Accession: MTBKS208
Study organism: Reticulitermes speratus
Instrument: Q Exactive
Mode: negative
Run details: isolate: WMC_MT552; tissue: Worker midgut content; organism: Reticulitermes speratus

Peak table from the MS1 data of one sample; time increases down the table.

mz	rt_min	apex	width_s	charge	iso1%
478.815	5.05	1.5e4	23	-	-
424.867	5.07	3.9e4	119	-	-
427.857	5.07	2.1e4	87	-	-
338.874	5.10	2.5e4	107	-	-
441.835	5.10	1.8e4	31	-	-
277.144	5.10	1.5e4	25	-	-
270.929	5.13	2.6e4	58	-	-
490.807	5.13	2.3e4	91	-	-
320.907	5.13	1.6e4	15	-	-
538.800	5.13	1.6e4	22	-	-
337.952	5.13	1.4e4	18	-	-
344.979	5.13	1.4e4	62	-	-
520.776	5.16	2.4e4	58	-	-
304.939	5.16	2.3e4	21	-	-
264.935	5.16	1.7e4	59	-	-
348.984	5.16	1.4e4	20	-	-
248.981	5.20	3.7e4	207	-	-
459.805	5.20	1.9e4	14	-	-
230.986	5.20	1.4e4	65	-	-
426.833	5.23	3.0e4	12	-	-
469.780	5.23	2.6e4	69	-	-
463.816	5.23	1.7e4	38	-	-
519.778	5.23	1.5e4	15	-	-
384.860	5.23	1.5e4	24	-	-
237.930	5.23	1.5e4	55	-	-
232.988	5.23	1.4e4	33	-	-
573.788	5.26	2.4e4	118	-	-
444.888	5.26	2.2e4	58	-	-
374.846	5.26	1.8e4	63	-	-
380.900	5.26	1.8e4	94	-	-
416.878	5.26	1.8e4	8	-	-
391.871	5.26	1.7e4	68	-	-
494.789	5.26	1.7e4	14	-	-
525.770	5.26	1.6e4	37	-	-
332.922	5.26	1.5e4	18	-	-
344.865	5.26	1.5e4	13	-	-
377.909	5.29	1.9e4	14	-	-
321.872	5.29	1.5e4	25	-	-
230.956	5.32	4.1e4	172	-	-
366.887	5.32	1.9e4	17	-	-
402.938	5.32	1.7e4	24	-	-
238.997	5.32	1.6e4	18	-	-
350.868	5.35	1.8e4	15	-	-
500.784	5.35	1.6e4	18	-	-
462.880	5.38	2.4e4	35	-	-
634.759	5.38	1.8e4	20	-	-
492.855	5.38	1.8e4	16	-	-
315.050	5.38	1.6e4	9	-	-
489.827	5.38	1.4e4	11	-	-
249.983	5.41	1.8e4	14	-	-
417.854	5.41	1.8e4	40	-	-
485.840	5.43	2.0e4	22	-	-
351.904	5.43	1.9e4	11	-	-
381.859	5.47	2.1e4	38	-	-
411.838	5.47	1.7e4	11	-	-
284.950	5.47	1.6e4	69	-	-
398.886	5.47	1.4e4	23	-	-
459.804	5.50	2.4e4	11	-	-
292.958	5.50	1.7e4	20	-	-
339.838	5.50	1.7e4	75	-	-
381.877	5.50	1.5e4	15	-	-
537.818	5.53	1.9e4	26	-	-
566.771	5.53	1.8e4	17	-	-
460.858	5.53	1.6e4	26	-	-
505.829	5.53	1.4e4	24	-	-
482.790	5.56	2.3e4	57	-	-
257.913	5.56	1.8e4	73	-	-
317.848	5.56	1.8e4	20	-	-
366.886	5.59	1.9e4	9	-	-
252.996	5.59	1.7e4	83	-	-
401.883	5.59	1.6e4	27	-	-
325.862	5.59	1.6e4	24	-	-
349.906	5.59	1.5e4	23	-	-
221.988	5.62	2.9e4	25	-	-
318.893	5.62	2.4e4	110	-	-
421.841	5.62	2.3e4	22	-	-
280.983	5.62	2.3e4	78	-	-
261.851	5.62	2.1e4	24	-	-
307.937	5.62	1.9e4	184	-	-
321.921	5.62	1.8e4	33	-	-
363.903	5.62	1.8e4	29	-	-
467.834	5.62	1.6e4	13	-	-
457.784	5.62	1.5e4	7	-	-
373.847	5.62	1.5e4	19	-	-
300.962	5.66	2.2e4	29	-	-
396.909	5.69	2.9e4	48	-	-
351.868	5.69	1.9e4	25	-	-
334.950	5.69	1.7e4	103	-	-
340.860	5.71	2.2e4	11	-	-
511.816	5.71	2.1e4	17	-	-
290.010	5.71	1.9e4	114	-	-
493.819	5.71	1.4e4	26	-	-
473.839	5.75	2.4e4	16	-	-
478.849	5.75	2.2e4	89	-	-
398.838	5.75	1.8e4	19	-	-
350.913	5.78	3.0e4	193	-	-
408.843	5.78	1.9e4	20	-	-
492.855	5.78	1.8e4	24	-	-
256.937	5.78	1.6e4	24	-	-
391.817	5.78	1.5e4	35	-	-
434.894	5.82	1.7e4	24	-	-
463.816	5.84	2.4e4	14	-	-
317.965	5.88	2.0e4	81	-	-
452.789	5.88	1.6e4	26	-	-
292.958	5.88	1.4e4	34	-	-
418.846	5.88	1.4e4	28	-	-
511.791	5.90	2.0e4	47	-	-
348.891	5.90	1.8e4	49	-	-
434.872	5.90	1.5e4	16	-	-
265.851	5.93	1.7e4	57	-	-
244.985	5.93	1.5e4	69	-	-
339.858	5.96	2.3e4	14	-	-
344.865	5.96	1.8e4	53	-	-
533.806	5.96	1.7e4	11	-	-
383.879	5.96	1.7e4	15	-	-
262.015	5.96	1.7e4	68	-	-
430.921	5.96	1.5e4	12	-	-
300.049	5.96	1.5e4	23	-	-
412.852	5.96	1.4e4	17	-	-
329.866	5.96	1.4e4	22	-	-
330.899	5.99	2.3e4	154	-	-
485.840	5.99	2.2e4	103	-	-
280.916	5.99	1.4e4	24	-	-
324.924	6.02	1.5e4	11	-	-
444.888	6.05	3.0e4	12	-	-
475.808	6.05	2.2e4	66	-	-
521.811	6.05	2.2e4	43	-	-
277.877	6.05	1.9e4	21	-	-
399.127	6.08	3.9e4	10	-	-
297.827	6.08	2.8e4	35	-	-
220.986	6.08	2.7e4	77	-	-
573.789	6.08	2.3e4	41	-	-
342.824	6.08	2.0e4	61	-	-
334.880	6.08	2.0e4	31	-	-
249.983	6.08	2.0e4	49	-	-
276.907	6.08	1.7e4	66	-	-
325.833	6.08	1.7e4	23	-	-
317.848	6.08	1.7e4	30	-	-
296.948	6.08	1.5e4	25	-	-
607.807	6.08	1.5e4	20	-	-
384.860	6.08	1.4e4	47	-	-
262.912	6.12	2.7e4	25	-	-
281.950	6.12	1.5e4	23	-	-
332.921	6.12	1.5e4	21	-	-
321.872	6.12	1.4e4	17	-	-
309.921	6.15	3.7e4	111	-	-
379.936	6.15	2.7e4	23	-	-
414.912	6.15	2.5e4	164	-	-
323.910	6.15	2.4e4	93	-	-
490.807	6.15	2.1e4	57	-	-
295.915	6.15	1.8e4	56	-	-
252.916	6.15	1.6e4	34	-	-
440.841	6.15	1.4e4	65	-	-
229.937	6.15	1.4e4	21	-	-
330.886	6.19	2.5e4	26	-	-
248.909	6.19	2.4e4	121	-	-
351.904	6.19	1.7e4	19	-	-
241.012	6.19	1.6e4	25	-	-
286.983	6.19	1.5e4	21	-	-
375.878	6.21	2.4e4	139	-	-
387.833	6.21	1.8e4	32	-	-
411.838	6.21	1.8e4	19	-	-
444.910	6.21	1.5e4	13	-	-
350.867	6.21	1.4e4	21	-	-
324.882	6.25	3.3e4	97	-	-
365.140	6.25	2.7e4	17	-	-
453.857	6.25	2.6e4	73	-	-
343.893	6.25	1.9e4	16	-	-
464.821	6.25	1.5e4	10	-	-
315.893	6.25	1.5e4	25	-	-
388.841	6.28	2.1e4	58	-	-
264.935	6.28	1.9e4	96	-	-
398.838	6.28	1.7e4	10	-	-
410.918	6.28	1.7e4	15	-	-
241.946	6.28	1.4e4	42	-	-
416.878	6.32	3.0e4	41	-	-
321.905	6.32	2.7e4	77	-	-
299.149	6.32	2.0e4	15	-	-
262.921	6.32	1.5e4	46	-	-
279.857	6.32	1.5e4	43	-	-
310.857	6.34	4.2e4	52	-	-
334.864	6.34	3.6e4	17	-	-
488.808	6.34	3.4e4	47	-	-
396.837	6.34	3.3e4	68	-	-
234.912	6.34	3.0e4	74	-	-
408.823	6.34	2.7e4	11	-	-
459.804	6.34	2.4e4	42	-	-
602.793	6.34	2.3e4	9	-	-
296.913	6.34	2.1e4	70	-	-
284.950	6.34	1.9e4	52	-	-
519.779	6.34	1.6e4	7	-	-
617.768	6.34	1.5e4	12	-	-
371.848	6.34	1.4e4	9	-	-
489.827	6.38	2.4e4	47	-	-
308.864	6.38	2.0e4	31	-	-
316.948	6.38	2.0e4	30	-	-
405.850	6.38	1.8e4	39	-	-
260.983	6.38	1.7e4	64	-	-
348.955	6.38	1.5e4	34	-	-
277.144	6.38	1.4e4	42	-	-
